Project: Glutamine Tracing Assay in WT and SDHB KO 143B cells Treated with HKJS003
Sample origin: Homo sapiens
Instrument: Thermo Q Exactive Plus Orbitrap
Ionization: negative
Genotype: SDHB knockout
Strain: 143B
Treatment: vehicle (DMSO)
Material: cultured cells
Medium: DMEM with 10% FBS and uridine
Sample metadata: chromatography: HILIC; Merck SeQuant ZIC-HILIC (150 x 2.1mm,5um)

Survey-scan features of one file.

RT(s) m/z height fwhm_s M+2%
8 157.122 2.1e6 51 -
9 85.998 6.3e5 7 -
14 105.988 6.5e5 12 -
15 91.029 7.6e5 13 -
21 85.998 7.9e5 10 -
21 75.007 4.8e5 9 -
21 89.023 4.3e5 12 -
23 105.988 6.9e5 7 -
25 91.029 8.9e5 10 -
27 83.024 2.5e6 25 -
27 82.029 8.4e5 38 -
27 136.051 4.9e5 7 -
28 132.056 1.8e6 19 -
28 166.053 8.3e5 10 -
28 115.075 4.4e5 10 -
30 105.988 7.4e5 7 -
34 85.998 7.7e5 6 -
34 75.007 4.9e5 20 -
36 116.927 1.4e6 22 -
39 129.091 4.7e5 19 -
40 107.035 2.0e6 7 -
40 132.056 1.2e6 4 -
46 121.051 5.3e5 32 -
47 106.040 8.6e6 6 -
47 83.024 2.6e6 12 -
47 132.056 1.6e6 10 -
47 116.927 1.3e6 69 -
47 91.029 9.4e5 12 -
47 85.998 7.8e5 20 -
47 136.051 5.3e5 18 -
52 146.965 4.5e5 34 -
55 83.024 2.1e6 10 -
55 91.029 8.1e5 9 -
58 105.988 6.5e5 9 -
59 75.007 4.8e5 23 -
62 105.988 6.1e5 10 -
62 115.075 4.4e5 31 -
63 132.056 1.4e6 18 -
63 166.053 8.5e5 22 -
63 91.029 7.9e5 10 -
63 85.998 7.5e5 10 -
74 166.053 8.1e5 10 -
74 75.007 4.9e5 7 -
77 85.998 7.0e5 9 -
79 89.023 5.0e5 16 -
81 85.998 7.5e5 9 -
82 106.040 5.9e6 12 -
90 146.965 5.8e5 38 -
90 115.075 5.0e5 31 -
93 106.040 5.8e6 4 -
97 83.024 2.2e6 34 -
97 146.965 5.8e5 15 -
103 106.040 9.1e6 15 -
103 157.123 2.3e6 57 -
103 82.029 7.8e5 23 -
103 75.007 4.5e5 163 -
113 773.535 8.6e5 9 27
113 819.520 6.8e5 9 30
115 885.551 9.7e5 9 -
115 747.520 8.6e5 9 24
115 883.536 6.6e5 7 -
116 861.552 4.5e5 9 -
116 788.549 4.5e5 9 -
116 473.283 1.4e6 10 -
116 309.175 5.4e5 7 8
117 265.148 2.9e6 8 5
117 118.040 9.1e5 20 -
117 157.051 8.6e5 19 -
117 171.067 8.5e5 20 -
117 148.051 8.3e5 22 -
117 159.067 6.1e5 20 -
117 90.008 4.6e5 17 -
119 106.040 1.2e7 13 2
119 107.035 4.6e6 20 -
119 83.024 4.0e6 9 -
119 145.051 2.4e6 16 2
119 132.056 2.1e6 27 -
119 91.029 1.4e6 24 -
119 82.029 1.3e6 9 -
119 131.035 1.2e6 17 -
119 92.024 1.1e6 7 -
119 134.035 1.0e6 20 -
119 130.040 8.4e5 20 -
119 122.035 7.8e5 7 -
119 136.051 7.7e5 19 -
119 150.066 7.6e5 7 -
119 121.051 7.3e5 26 -
119 99.019 7.0e5 7 -
119 163.062 7.0e5 7 -
119 133.051 6.9e5 20 -
119 124.051 6.5e5 9 -
119 186.078 6.3e5 19 -
119 107.024 6.2e5 24 -
119 147.067 5.6e5 17 -
119 86.023 5.4e5 26 -
119 110.035 4.8e5 9 -
119 138.066 4.7e5 7 -
119 108.019 4.5e5 7 -
119 94.003 4.4e5 6 -
119 281.249 3.9e6 11 6
119 269.249 8.5e5 10 -
120 248.080 1.1e6 11 -
120 267.233 6.0e5 10 -
120 279.233 5.8e5 10 3
122 253.217 3.2e6 9 3
122 241.217 1.9e6 10 -
122 820.573 1.9e6 29 20
122 846.588 1.5e6 26 -
122 818.557 1.4e6 16 -
122 844.573 4.7e5 16 -
122 868.572 4.5e5 11 -
122 227.201 2.8e6 9 2
123 792.541 1.5e6 17 25
123 374.245 1.4e6 8 4
123 225.186 5.6e5 8 -
123 213.186 5.3e5 12 -
123 778.562 4.7e5 23 -
123 315.291 4.7e5 10 5
125 199.170 1.2e6 12 -
130 763.562 6.1e5 25 24
130 522.284 4.9e5 9 7
130 806.593 4.8e5 35 16
131 599.321 6.4e5 10 9
131 597.306 5.1e5 9 -
132 157.123 4.4e6 17 -
135 192.048 2.9e7 7 4
135 333.092 1.8e7 7 4
135 289.102 6.0e6 7 4
135 582.342 1.1e6 9 -
136 584.358 6.4e5 10 9
138 556.326 1.4e6 10 12
138 409.236 4.6e5 10 11
140 542.347 6.0e5 10 -
145 129.091 6.9e5 377 -
146 129.055 2.2e6 4 -
149 157.122 2.1e6 7 -
149 285.126 5.5e5 4 -
151 129.055 2.2e7 6 1
151 115.075 7.7e5 55 -
151 101.060 4.5e5 358 -
151 236.093 9.7e5 4 -
151 526.166 7.2e5 4 -
152 106.040 8.0e6 9 -
152 202.108 1.2e6 6 -
156 166.053 8.7e5 61 -
161 157.122 2.0e6 6 -
172 157.123 2.1e6 7 -
175 93.033 5.7e5 122 -
175 146.965 4.5e5 57 -
177 106.040 6.5e6 6 -
177 115.039 1.6e6 23 -
180 157.122 2.1e6 10 -
180 107.035 1.7e6 6 -
180 89.023 5.0e5 121 -
186 134.046 6.0e5 32 -
189 106.040 8.9e6 9 -
190 132.056 1.6e6 25 -
191 190.054 1.2e6 31 -
191 166.053 8.8e5 6 -
191 121.028 5.2e5 303 -
199 166.054 8.9e5 6 -
199 353.049 2.9e6 13 5
202 106.040 9.4e6 13 -
202 107.035 3.5e6 13 -
215 454.112 7.9e5 43 -
216 106.040 7.8e6 4 -
218 183.066 6.7e5 15 -
219 120.056 1.1e6 83 -
219 134.035 9.8e5 39 -
219 136.051 7.4e5 55 -
219 90.008 5.8e5 32 -
219 172.062 4.7e5 25 -
226 83.024 3.4e6 38 -
226 82.028 1.2e6 74 -
234 168.066 1.4e6 15 -
239 93.033 5.4e5 15 -
245 109.039 2.2e6 29 -
245 91.029 1.3e6 35 -
247 111.019 5.1e6 15 1
248 166.053 1.0e6 68 -
260 87.007 1.2e6 19 -
261 120.055 7.3e5 12 -
262 220.101 8.7e5 19 -
264 157.122 2.3e6 128 -
269 240.085 6.2e5 23 -
270 281.099 1.2e6 26 3
270 124.050 6.3e5 98 -
271 218.103 3.6e7 23 1
271 107.035 6.0e6 37 -
271 132.056 3.2e6 54 -
271 145.051 2.8e6 81 3
271 131.035 1.7e6 19 -
271 91.029 1.5e6 24 -
271 118.040 1.3e6 35 -
271 157.051 1.3e6 35 -
271 171.067 1.3e6 37 -
271 134.035 1.2e6 35 -
271 148.051 1.2e6 26 -
271 130.040 1.1e6 37 13
271 105.045 9.5e5 79 -
